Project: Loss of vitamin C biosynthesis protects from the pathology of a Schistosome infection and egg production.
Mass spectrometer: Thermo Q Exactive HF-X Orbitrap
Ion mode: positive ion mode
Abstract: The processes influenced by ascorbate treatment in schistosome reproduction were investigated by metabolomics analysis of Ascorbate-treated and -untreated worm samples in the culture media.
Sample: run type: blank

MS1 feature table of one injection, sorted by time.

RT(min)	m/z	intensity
7.16	248.169	5.2e4
7.16	314.146	4.9e4
7.16	123.079	4.8e4
7.16	262.110	4.7e4
7.16	251.030	3.7e4
7.16	334.160	3.6e4
7.18	261.144	3.2e5
7.18	212.152	4.5e4
7.18	194.997	3.9e4
7.20	171.112	9.2e5
7.20	132.104	1.4e5
7.20	132.103	9.5e4
7.20	113.071	5.0e4
7.20	95.049	3.5e4
7.22	165.050	1.1e6
7.22	96.922	2.9e5
7.22	132.073	2.3e5
7.22	113.034	1.1e5
7.24	104.109	1.2e5
7.24	217.105	4.2e4
7.26	132.066	9.0e5
7.26	132.048	2.9e5
7.26	86.060	2.7e5
7.26	234.108	1.2e5
7.26	98.919	8.8e4
7.26	420.318	6.3e4
7.26	153.066	4.3e4
7.27	116.107	8.5e5
7.27	247.128	7.0e5
7.27	133.073	2.2e5
7.27	104.105	1.3e5
7.27	168.076	8.0e4
7.27	181.097	5.4e4
7.27	358.979	4.5e4
7.27	84.057	3.9e4
7.29	243.108	1.5e5
7.29	246.180	9.7e4
7.29	279.038	8.3e4
7.29	190.107	7.6e4
7.29	147.022	7.1e4
